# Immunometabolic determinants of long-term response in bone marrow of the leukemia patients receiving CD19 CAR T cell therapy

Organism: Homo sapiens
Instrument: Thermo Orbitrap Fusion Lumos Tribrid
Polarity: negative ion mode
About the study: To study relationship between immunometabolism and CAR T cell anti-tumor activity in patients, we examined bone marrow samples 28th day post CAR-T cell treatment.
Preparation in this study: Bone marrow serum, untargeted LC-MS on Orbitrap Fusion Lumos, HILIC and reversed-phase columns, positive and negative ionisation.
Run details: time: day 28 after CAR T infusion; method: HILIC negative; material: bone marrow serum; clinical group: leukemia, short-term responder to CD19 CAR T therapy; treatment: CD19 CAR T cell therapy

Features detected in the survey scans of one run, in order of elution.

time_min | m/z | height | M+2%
0.92 | 166.0404 | 3.0e5 | -
0.92 | 481.2996 | 2.9e5 | -
0.92 | 410.1631 | 1.2e5 | -
0.92 | 407.1879 | 1.2e5 | -
0.92 | 441.1082 | 6.9e4 | -
0.93 | 233.1547 | 1.2e6 | -
0.93 | 445.3693 | 1.1e6 | -
0.93 | 91.0220 | 9.8e5 | -
0.93 | 297.0473 | 7.6e5 | -
0.93 | 289.0752 | 6.7e5 | -
0.93 | 172.9579 | 6.5e5 | -
0.93 | 477.2684 | 4.5e5 | -
0.93 | 235.1214 | 3.4e5 | -
0.93 | 373.0453 | 3.3e5 | -
0.93 | 146.9663 | 3.2e5 | -
0.93 | 183.0299 | 2.6e5 | -
0.93 | 277.1445 | 2.1e5 | -
0.93 | 243.1602 | 1.6e5 | -
0.93 | 299.0443 | 8.3e4 | -
0.93 | 298.2469 | 8.0e4 | -
0.94 | 211.1339 | 5.2e5 | -
0.94 | 403.3586 | 4.8e5 | -
0.94 | 352.2131 | 2.4e5 | -
0.94 | 447.3843 | 2.2e5 | -
0.95 | 251.0597 | 5.0e5 | -
0.95 | 183.0118 | 2.9e5 | -
0.95 | 116.9310 | 2.5e5 | -
0.96 | 435.3848 | 1.2e6 | -
0.96 | 395.2750 | 1.0e6 | -
0.96 | 431.3536 | 9.7e5 | -
0.96 | 108.0204 | 6.2e5 | -
0.96 | 403.3071 | 4.1e5 | -
0.97 | 400.3073 | 1.2e6 | -
0.97 | 391.2626 | 5.5e5 | -
0.97 | 437.4002 | 4.7e5 | -
0.97 | 535.3106 | 3.1e5 | -
0.98 | 353.3061 | 1.0e6 | -
0.98 | 372.2758 | 8.5e5 | -
0.98 | 293.2488 | 8.1e5 | -
0.98 | 259.2435 | 6.9e5 | -
0.98 | 70.5631 | 4.8e5 | -
0.98 | 160.9376 | 3.5e5 | -
0.99 | 419.3536 | 9.7e5 | -
0.99 | 363.2527 | 9.5e5 | -
0.99 | 114.9340 | 7.0e5 | -
0.99 | 171.1027 | 6.3e5 | -
0.99 | 393.3374 | 5.8e5 | -
0.99 | 405.3376 | 5.3e5 | -
0.99 | 381.3380 | 4.4e5 | -
0.99 | 227.9972 | 4.2e5 | -
0.99 | 118.9269 | 4.0e5 | -
0.99 | 367.3217 | 3.8e5 | -
0.99 | 165.0194 | 2.4e5 | -
0.99 | 341.2697 | 8.9e5 | -
0.99 | 245.9839 | 6.9e5 | -
0.99 | 465.3960 | 6.6e5 | -
0.99 | 429.1953 | 6.0e5 | -
1.00 | 313.1197 | 9.0e5 | -
1.00 | 291.1998 | 6.5e5 | -
1.00 | 297.2069 | 6.0e5 | -
1.00 | 337.2382 | 5.6e5 | -
1.00 | 381.1741 | 4.5e5 | -
1.01 | 523.4364 | 1.2e6 | -
1.01 | 479.4107 | 1.1e6 | -
1.01 | 481.3898 | 7.7e5 | -
1.01 | 197.1548 | 7.7e5 | -
1.01 | 452.1004 | 7.0e5 | -
1.01 | 224.9711 | 6.5e5 | -
1.01 | 158.0611 | 4.6e5 | -
1.01 | 112.9879 | 4.0e5 | -
1.01 | 155.0018 | 3.5e5 | -
1.02 | 159.9392 | 1.1e6 | -
1.02 | 477.3588 | 9.6e5 | -
1.02 | 99.9258 | 6.7e5 | -
1.02 | 320.0157 | 6.1e5 | -
1.02 | 171.1390 | 3.7e5 | -
1.03 | 195.1390 | 1.1e6 | -
1.03 | 178.2976 | 1.1e6 | -
1.03 | 218.9969 | 9.2e5 | -
1.03 | 569.4786 | 8.7e5 | -
1.03 | 495.3698 | 5.2e5 | -
1.03 | 137.0356 | 5.2e5 | -
1.03 | 156.9446 | 4.8e5 | -
1.03 | 227.1656 | 2.3e5 | -
1.04 | 135.0452 | 1.2e6 | -
1.04 | 441.3590 | 1.1e6 | -
1.04 | 321.2436 | 1.1e6 | -
1.04 | 455.3382 | 9.3e5 | -
1.04 | 285.2434 | 8.7e5 | -
1.04 | 563.4322 | 8.3e5 | -
1.04 | 339.2542 | 7.4e5 | -
1.04 | 477.3227 | 7.2e5 | -
1.04 | 165.0921 | 6.5e5 | -
1.04 | 220.1470 | 5.9e5 | -
1.04 | 367.2853 | 5.8e5 | -
1.04 | 369.3013 | 5.0e5 | -
1.04 | 257.2124 | 4.0e5 | -
1.05 | 241.1810 | 9.2e5 | -
1.05 | 163.0765 | 8.9e5 | -
1.05 | 239.1653 | 8.5e5 | -
1.05 | 243.1967 | 8.0e5 | -
1.05 | 215.1652 | 6.9e5 | -
1.05 | 267.1966 | 6.0e5 | -
1.05 | 213.1496 | 5.9e5 | -
1.05 | 253.1444 | 5.4e5 | -
1.05 | 429.3013 | 4.1e5 | -
1.05 | 239.1288 | 3.2e5 | -
1.06 | 141.0470 | 1.1e6 | -
1.06 | 478.0959 | 2.2e5 | -
1.06 | 324.0903 | 2.1e5 | -
1.06 | 113.0520 | 2.0e5 | -
1.06 | 232.9755 | 1.6e5 | -
1.06 | 275.0638 | 1.4e5 | -
1.07 | 132.9234 | 4.4e5 | -
1.07 | 265.0748 | 1.1e5 | -
1.08 | 178.8805 | 5.6e5 | -
1.08 | 146.9084 | 4.0e5 | -
1.08 | 294.0399 | 2.9e5 | -
1.08 | 180.8786 | 2.3e5 | -
1.08 | 787.5981 | 1.9e5 | -
1.08 | 148.9066 | 1.8e5 | -
1.08 | 287.9755 | 1.1e5 | -
1.08 | 159.8967 | 8.9e4 | -
1.08 | 241.0568 | 6.7e4 | -
1.09 | 761.5815 | 7.7e5 | -
1.09 | 759.5665 | 7.4e5 | -
1.09 | 158.9011 | 3.0e5 | -
1.09 | 353.0385 | 1.4e5 | -
1.09 | 155.9066 | 1.4e5 | -
1.09 | 352.0575 | 1.2e5 | -
1.09 | 420.1854 | 1.0e5 | -
1.09 | 747.5676 | 9.1e4 | -
1.09 | 266.0242 | 8.0e4 | -
1.10 | 733.5510 | 2.8e5 | -
1.10 | 95.0251 | 1.4e5 | -
1.11 | 199.8812 | 4.1e5 | -
1.11 | 154.0986 | 2.6e5 | -
1.11 | 151.0708 | 9.1e4 | -
1.13 | 341.9661 | 4.7e5 | -
1.13 | 142.9442 | 1.9e5 | -
1.13 | 161.0456 | 1.4e5 | -
1.13 | 176.8749 | 1.2e5 | -
1.13 | 212.9109 | 9.7e4 | -
1.14 | 169.0142 | 1.7e5 | -
1.14 | 221.0038 | 1.3e5 | -
1.14 | 122.0248 | 7.0e4 | -
1.15 | 252.0568 | 1.6e5 | -
1.15 | 259.9992 | 1.5e5 | -
1.15 | 279.9955 | 1.4e5 | -
1.15 | 194.9886 | 9.0e4 | -
1.15 | 185.9625 | 8.5e4 | -
1.15 | 113.9262 | 8.1e4 | -
1.15 | 426.0074 | 8.1e4 | -
1.16 | 408.0486 | 7.1e5 | -
1.16 | 101.9338 | 4.5e5 | -
1.16 | 583.2571 | 3.8e5 | -
1.16 | 538.3521 | 1.4e5 | -
1.16 | 252.0521 | 1.4e5 | -
1.16 | 128.9497 | 1.3e5 | -
1.16 | 133.9236 | 1.2e5 | -
1.16 | 89.0268 | 1.0e5 | -
1.16 | 287.0034 | 1.0e5 | -
1.16 | 135.8948 | 9.2e4 | -
1.16 | 474.9646 | 7.9e4 | -
1.17 | 508.3411 | 1.0e6 | -
1.17 | 132.9234 | 9.4e5 | -
1.17 | 347.9968 | 4.7e5 | -
1.17 | 604.3628 | 4.5e5 | -
1.17 | 192.9812 | 3.1e5 | -
1.17 | 131.9443 | 3.0e5 | -
1.17 | 98.9392 | 2.0e5 | -
1.17 | 116.9209 | 1.8e5 | -
1.17 | 102.9320 | 1.3e5 | -
1.17 | 628.3629 | 1.2e5 | -
1.17 | 193.0904 | 1.1e5 | -
1.17 | 271.9631 | 1.1e5 | -
1.17 | 197.0820 | 8.3e4 | -
1.17 | 558.3337 | 6.6e4 | -
1.18 | 480.3100 | 1.1e6 | -
1.18 | 602.3476 | 7.1e5 | -
1.18 | 331.1916 | 6.1e5 | -
1.18 | 421.2237 | 6.0e5 | -
1.18 | 400.0796 | 6.0e5 | 32
1.18 | 506.3254 | 6.0e5 | -
1.18 | 504.3100 | 3.8e5 | -
1.18 | 217.0423 | 2.4e5 | -
1.18 | 288.0090 | 2.2e5 | -
1.18 | 568.3621 | 1.9e5 | -
1.18 | 557.3213 | 1.9e5 | -
1.18 | 213.0339 | 1.8e5 | -
1.18 | 528.3100 | 1.7e5 | -
1.18 | 427.0986 | 1.5e5 | -
1.18 | 178.2974 | 1.5e5 | -
1.18 | 585.3531 | 1.4e5 | -
1.18 | 424.1982 | 1.3e5 | -
1.18 | 530.3257 | 1.2e5 | -
1.18 | 626.3478 | 1.2e5 | -
1.18 | 473.3486 | 1.2e5 | -
1.18 | 221.0821 | 9.0e4 | -
1.18 | 432.9540 | 8.0e4 | -
